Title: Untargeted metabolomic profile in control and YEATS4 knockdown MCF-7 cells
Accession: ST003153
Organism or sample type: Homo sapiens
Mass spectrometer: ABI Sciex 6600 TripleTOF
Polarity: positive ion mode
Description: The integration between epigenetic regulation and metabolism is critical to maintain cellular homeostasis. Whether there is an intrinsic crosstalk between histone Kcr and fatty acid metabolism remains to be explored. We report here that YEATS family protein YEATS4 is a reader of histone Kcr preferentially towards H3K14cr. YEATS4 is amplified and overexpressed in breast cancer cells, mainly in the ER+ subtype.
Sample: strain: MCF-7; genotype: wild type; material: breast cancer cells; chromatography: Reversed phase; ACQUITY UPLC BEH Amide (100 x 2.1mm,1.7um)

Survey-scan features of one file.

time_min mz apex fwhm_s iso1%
7.75 715.900 1.4e3 4 -
7.75 758.254 1.4e3 11 -
7.75 1015.727 1.4e3 4 -
7.76 654.214 1.2e4 3 26
7.76 405.030 9.7e3 4 -
7.76 611.129 6.6e3 14 -
7.76 645.163 5.5e3 7 28
7.76 1015.588 3.1e3 2 -
7.76 244.049 2.2e3 14 -
7.76 323.082 2.1e3 3 -
7.77 645.153 3.1e3 5 -
7.77 588.101 2.9e3 12 -
7.77 126.008 2.2e3 17 -
7.77 250.996 2.0e3 8 -
7.77 627.163 1.5e3 7 -
7.77 239.159 1.3e3 3 -
7.78 80.976 5.2e3 24 -
7.78 1053.425 4.5e3 2 -
7.78 680.369 2.6e3 4 47
7.78 1058.437 2.4e3 7 -
7.78 640.072 1.8e3 5 -
7.79 1054.025 1.2e4 8 -
7.79 322.091 5.1e3 7 -
7.79 878.690 5.0e3 7 -
7.79 102.095 2.9e3 2 -
7.79 1058.224 2.4e3 2 -
7.79 1058.627 1.8e3 3 -
7.79 849.099 1.7e3 3 -
7.79 507.091 1.6e3 6 -
7.79 504.302 1.2e3 9 -
7.79 524.079 1.2e3 9 -
7.79 556.161 1.2e3 6 -
7.80 1054.225 1.3e4 5 -
7.80 1053.628 1.0e4 6 52
7.80 878.357 9.0e3 4 68
7.80 1054.427 7.6e3 6 -
7.80 915.213 5.5e3 2 -
7.80 766.096 5.3e3 2 -
7.80 878.854 4.3e3 11 -
7.80 582.188 2.4e3 2 -
7.80 927.192 2.1e3 7 36
7.80 373.066 1.9e3 3 -
7.80 946.117 1.6e3 4 -
7.80 708.282 1.4e3 4 -
7.81 372.559 4.8e3 4 -
7.81 83.012 3.2e3 9 -
7.81 622.057 3.0e3 4 -
7.81 537.194 1.5e3 5 -
7.82 130.053 1.3e4 4 -
7.82 1054.230 1.0e4 9 -
7.82 617.181 8.8e3 4 -
7.82 308.598 8.4e3 4 -
7.82 651.138 8.2e3 5 42
7.82 298.580 7.0e3 4 -
7.82 326.068 5.4e3 3 -
7.82 568.163 4.2e3 6 -
7.82 1057.954 3.9e3 2 -
7.82 409.102 3.3e3 3 -
7.82 162.117 2.4e3 11 -
7.82 242.574 1.9e3 4 -
7.82 618.195 1.5e3 4 -
7.82 1076.274 1.4e3 4 -
7.82 685.229 1.4e3 12 -
7.82 632.157 1.4e3 3 -
7.82 570.163 1.3e3 5 -
7.82 466.106 1.3e3 4 -
7.83 669.107 8.3e3 5 40
7.83 355.087 7.0e3 4 -
7.83 818.237 6.0e3 6 36
7.83 1053.431 3.6e3 2 -
7.83 275.578 3.6e3 4 54
7.83 269.576 3.5e3 4 -
7.83 565.160 3.4e3 7 27
7.83 995.852 3.0e3 4 -
7.83 1017.207 2.9e3 3 -
7.83 879.027 2.7e3 6 -
7.83 332.577 2.5e3 20 -
7.83 225.213 2.3e3 5 -
7.83 1001.532 2.1e3 3 -
7.83 595.173 2.1e3 3 -
7.83 233.068 1.9e3 4 -
7.83 638.173 1.7e3 7 -
7.83 995.191 1.6e3 2 -
7.83 604.045 1.6e3 5 -
7.83 175.125 1.6e3 5 -
7.83 152.076 1.5e3 4 -
7.83 1040.238 1.4e3 10 65
7.84 550.148 4.8e3 11 -
7.84 306.087 3.2e3 6 -
7.84 1001.202 3.1e3 2 -
7.84 749.117 2.8e3 7 -
7.84 834.209 1.9e3 9 -
7.84 688.095 1.7e3 4 53
7.84 657.151 1.5e3 11 -
7.85 878.194 6.6e3 7 117
7.85 663.719 3.8e3 2 -
7.85 503.250 2.3e3 2 -
7.85 329.015 1.4e3 4 -
7.85 237.208 1.3e3 4 -
7.86 183.523 1.1e4 17 -
7.86 893.496 3.9e3 3 -
7.86 366.035 2.6e3 14 -
7.86 330.089 2.1e3 7 -
7.86 353.138 1.7e3 7 -
7.86 244.054 1.3e3 9 -
7.86 691.163 1.3e3 5 -
7.87 1094.363 3.4e3 4 -
7.87 1093.963 2.4e3 3 -
7.87 916.218 1.9e3 3 -
7.87 757.417 1.8e3 4 -
7.87 245.065 1.8e3 22 -
7.87 594.141 1.7e3 11 -
7.88 956.157 7.4e3 2 -
7.88 849.810 7.1e3 2 -
7.88 849.579 5.6e3 4 -
7.88 146.986 5.5e3 9 -
7.88 955.279 3.8e3 2 -
7.88 562.332 3.0e3 4 -
7.88 395.108 1.7e3 7 -
7.88 372.334 1.6e3 5 -
7.88 666.148 1.5e3 3 -
7.88 234.919 1.4e3 13 -
7.89 601.359 1.0e4 9 36
7.89 628.372 9.4e3 3 57
7.89 993.042 6.0e3 2 -
7.89 1092.327 4.9e3 2 -
7.89 406.027 1.5e3 7 -
7.89 556.098 1.3e3 5 -
7.90 955.909 7.5e3 4 -
7.90 1073.237 5.0e3 9 69
7.90 936.015 2.4e3 3 108
7.90 567.197 2.3e3 4 -
7.90 624.342 2.2e3 4 121
7.91 1152.455 1.3e4 3 -
7.91 537.119 1.1e4 4 41
7.91 394.103 8.5e3 8 -
7.91 874.303 4.3e3 2 -
7.91 1157.409 4.2e3 3 53
7.91 775.239 1.8e3 9 78
7.91 570.274 1.5e3 3 -
7.91 869.719 1.4e3 4 -
7.91 1155.462 1.4e3 2 -
7.91 628.195 1.3e3 8 -
7.92 444.053 2.9e3 6 -
7.92 310.101 1.8e3 12 -
7.92 372.563 1.7e3 9 -
7.92 611.123 1.4e3 10 -
7.92 629.179 1.3e3 4 -
7.92 417.994 1.3e3 8 -
7.93 509.026 3.1e3 17 -
7.93 332.573 2.6e3 3 -
7.93 158.956 2.5e3 22 -
7.93 424.123 1.8e3 4 -
7.93 237.204 1.6e3 6 -
7.93 176.969 1.3e3 6 -
7.94 286.099 4.7e3 22 -
7.94 342.028 2.8e3 5 -
7.94 1058.219 1.6e3 6 -
7.94 171.101 1.3e3 4 -
7.94 280.110 1.3e3 4 -
7.95 667.373 1.3e4 3 -
7.95 896.490 6.5e3 2 -
7.95 404.042 4.6e3 15 -
7.95 742.231 2.8e3 4 -
7.95 345.093 2.7e3 10 -
7.95 371.623 2.1e3 3 -
7.96 807.465 9.8e3 3 109
7.96 264.061 8.4e3 4 -
7.96 927.256 5.8e3 3 -
7.96 927.515 5.6e3 3 -
7.96 927.134 3.7e3 3 -
7.96 698.414 2.9e3 8 -
7.96 180.094 2.9e3 7 -
7.96 798.038 2.0e3 3 -
7.96 327.023 1.8e3 6 -
7.96 824.345 1.7e3 3 -
7.96 603.363 1.6e3 4 -
7.96 878.188 1.4e3 4 -
7.96 992.413 1.3e3 4 -
7.97 258.120 8.6e3 22 -
7.97 845.342 5.1e3 3 -
7.97 529.998 2.7e3 9 -
7.97 444.047 2.7e3 21 -
7.97 756.933 1.8e3 3 -
7.97 797.636 1.5e3 3 -
7.98 98.978 1.1e4 94 -
7.98 925.477 5.4e3 3 -
7.98 932.179 5.3e3 3 -
7.98 925.273 5.1e3 2 -
7.98 925.080 4.0e3 3 -
7.98 134.031 3.2e3 28 -
7.98 770.900 3.1e3 2 91
7.98 932.514 2.8e3 3 -
7.98 771.066 1.7e3 3 167
7.98 873.812 1.5e3 3 -
7.99 972.047 1.3e4 4 -
7.99 1110.191 1.1e4 3 11
7.99 972.173 1.1e4 3 -
7.99 1110.477 1.0e4 4 -
7.99 1110.622 1.0e4 3 -
7.99 1110.047 9.1e3 3 17
7.99 974.547 8.6e3 3 -
7.99 777.433 8.4e3 5 -
7.99 974.166 8.3e3 3 -
7.99 974.668 4.6e3 4 -
7.99 1113.626 4.1e3 3 -
7.99 866.480 3.8e3 3 -
7.99 730.346 3.6e3 3 -
7.99 924.881 3.1e3 4 -
7.99 873.554 2.7e3 3 -
7.99 974.921 2.5e3 3 -
7.99 196.959 1.7e3 4 -
7.99 287.102 1.6e3 9 -
7.99 304.108 1.6e3 14 -
7.99 917.236 1.5e3 4 -
7.99 666.148 1.4e3 4 -
7.99 888.165 1.3e3 5 -
7.99 202.984 1.3e3 14 -
8.01 777.636 1.1e4 4 -
8.01 864.149 1.1e4 3 -
8.01 264.057 9.1e3 11 -
8.01 971.298 8.5e3 3 62
8.01 1113.474 4.9e3 3 -
8.01 701.411 4.5e3 4 -
8.01 1113.333 4.5e3 3 -
8.01 864.380 4.4e3 3 -
8.01 864.263 4.3e3 3 -
8.01 1109.902 4.3e3 3 81
8.01 1113.762 3.6e3 3 -
8.01 974.791 3.4e3 3 -
8.01 866.262 3.3e3 4 -
8.01 1113.190 2.6e3 3 -
8.01 998.537 2.6e3 3 -
8.01 1113.904 2.4e3 3 -
8.01 183.157 1.8e3 3 -
8.01 341.041 1.7e3 17 -
8.01 591.126 1.7e3 11 -
8.01 974.041 1.7e3 5 -
8.01 251.132 1.6e3 5 -
8.01 400.167 1.2e3 4 -
8.02 701.087 5.6e3 3 -
8.02 1036.557 5.6e3 3 172
8.02 701.757 4.9e3 3 -
8.02 908.504 3.8e3 4 -
8.02 1018.298 3.0e3 3 83
8.02 1018.040 2.9e3 3 111
8.02 901.484 2.4e3 4 -
8.02 246.191 1.5e3 5 -
8.02 337.156 1.4e3 106 -
8.02 629.176 1.3e3 5 -
8.03 681.879 1.0e4 3 -
8.03 681.376 6.3e3 4 -
8.03 682.126 4.6e3 3 -
8.03 484.995 3.1e3 13 -
8.03 225.217 2.4e3 4 -
8.03 322.086 2.4e3 4 -
8.03 699.416 2.2e3 7 -
8.03 237.208 2.0e3 5 -
8.03 71.953 1.5e3 95 -
8.03 310.216 1.5e3 5 -
8.03 335.075 1.4e3 6 -
8.03 118.924 1.2e3 25 -
8.04 954.004 8.6e3 3 -
8.04 953.747 8.4e3 3 24
8.04 953.500 3.6e3 3 -
8.04 759.205 3.5e3 2 -
8.04 136.935 3.1e3 34 -
8.05 340.040 8.1e3 19 -
8.05 991.275 6.4e3 3 -
8.05 954.503 4.9e3 3 -
8.05 991.520 4.7e3 3 -
8.05 820.697 3.6e3 3 98
8.05 824.454 3.4e3 5 94
8.05 502.020 1.9e3 12 -
8.05 306.088 1.7e3 14 -
8.05 235.101 1.7e3 7 -
8.05 516.338 1.7e3 6 -
8.05 234.916 1.5e3 15 -
8.05 120.106 1.4e3 12 -
8.05 532.158 1.3e3 7 -
8.05 112.053 1.3e3 10 -
8.05 460.141 1.3e3 3 -
8.05 1093.936 1.2e3 3 -
8.06 118.089 1.0e4 106 8
8.06 205.162 5.1e3 5 -
8.06 162.117 3.6e3 4 -
8.06 258.674 3.2e3 6 -
8.06 949.755 3.0e3 3 -
8.06 1002.160 2.5e3 5 -
8.06 892.328 2.5e3 4 57
8.06 1038.044 2.4e3 3 -
8.06 550.150 2.4e3 4 -
8.06 1002.567 2.2e3 5 -
8.06 826.200 1.9e3 3 -
8.06 991.779 1.8e3 3 -
8.06 878.364 1.6e3 4 -
8.06 289.059 1.6e3 11 -
8.06 924.172 1.4e3 2 -
8.06 835.634 1.4e3 3 120
8.07 345.090 1.8e3 8 -
8.07 210.139 1.6e3 4 -
8.07 851.299 1.5e3 4 -
8.07 1006.767 1.3e3 6 -
8.08 1002.765 2.9e3 3 -
8.08 529.999 2.2e3 10 -
8.08 233.644 2.0e3 4 -
8.08 157.084 1.9e3 5 -
8.08 192.038 1.6e3 3 -
8.08 467.270 1.5e3 4 -
8.08 227.124 1.5e3 4 -
8.08 870.349 1.4e3 4 73
8.08 152.075 1.3e3 96 -
8.09 369.265 4.4e3 4 -
8.09 240.179 4.1e3 5 -
8.09 306.229 3.4e3 4 -
8.09 351.253 3.2e3 5 -
8.09 334.227 2.5e3 3 -
8.09 224.085 1.7e3 3 -
8.09 469.090 1.6e3 6 -
8.10 1057.099 4.3e3 3 -
8.10 712.388 4.1e3 3 73
8.10 140.006 3.2e3 102 -
8.10 1058.081 2.8e3 7 -
8.10 245.068 2.2e3 9 -
8.10 450.037 1.6e3 9 -
8.11 717.647 1.2e4 3 101
8.11 574.517 8.4e3 3 -
8.11 574.719 7.3e3 3 -
8.11 574.317 5.6e3 3 -
8.11 956.526 5.6e3 3 122
8.11 1131.321 5.4e3 3 -
8.11 878.691 3.6e3 4 -
8.11 574.916 3.1e3 4 -
8.11 878.536 2.1e3 8 -
8.11 474.072 1.6e3 14 -
8.12 1050.544 8.0e3 3 65
8.12 1050.426 6.1e3 5 -
8.12 1120.250 5.7e3 5 -
8.12 1054.228 4.2e3 6 -
8.12 330.086 2.2e3 22 -
8.12 795.472 1.6e3 10 56
8.12 575.116 1.5e3 3 -
8.13 991.275 5.3e3 4 -
8.13 1054.430 4.0e3 4 -
8.13 1054.040 2.4e3 5 -
8.13 1058.216 1.6e3 4 -
8.15 480.797 1.3e4 3 54
8.15 628.102 2.2e3 2 85
8.15 837.132 2.0e3 2 79
8.15 112.090 1.4e3 70 -
8.16 1057.701 4.1e3 4 -
8.16 1057.827 3.2e3 4 -
8.16 1057.942 3.1e3 4 -
8.16 628.352 2.3e3 3 -
8.16 590.347 2.2e3 2 -
8.16 345.097 1.5e3 19 -
8.16 224.087 1.5e3 10 -
8.17 130.101 3.0e3 7 -
8.17 245.065 2.0e3 28 -
8.17 84.046 1.5e3 22 -
8.18 706.112 7.8e3 4 -
8.18 706.397 7.4e3 4 -
8.18 685.222 7.3e3 3 -
8.18 706.254 7.1e3 4 -
8.18 617.974 5.8e3 4 -
8.18 685.055 5.8e3 4 94
8.18 823.465 4.2e3 5 153
8.18 822.065 3.9e3 3 -
8.18 1027.577 3.8e3 4 -
8.18 821.864 3.8e3 4 -
8.18 685.557 3.6e3 4 -
8.18 824.298 3.1e3 3 -
8.18 823.297 3.0e3 3 -
8.18 587.474 2.7e3 5 -
8.18 744.768 2.3e3 3 -
8.18 618.353 2.0e3 4 -
8.18 822.467 1.9e3 3 -
8.18 587.761 1.4e3 3 -
8.18 987.760 1.4e3 3 -
8.18 594.139 1.3e3 2 -
8.19 997.747 6.6e3 3 26
8.19 988.155 4.8e3 3 -
8.19 988.359 3.9e3 3 -
8.19 706.542 3.4e3 5 -
8.19 715.387 3.3e3 5 -
8.19 987.961 2.9e3 5 55
8.19 822.267 2.7e3 3 -
8.19 237.205 2.3e3 11 -
8.19 684.887 2.3e3 5 -
8.19 1001.139 2.2e3 3 57
8.19 844.455 2.0e3 5 101
8.19 997.546 2.0e3 5 -
8.19 735.246 1.9e3 5 -
8.19 857.624 1.7e3 3 -
8.19 1027.077 1.6e3 6 -
8.19 706.686 1.4e3 4 -
8.19 735.102 1.4e3 3 -
8.19 821.661 1.3e3 3 -
8.20 831.786 1.1e4 5 -
8.20 994.152 1.0e4 5 -
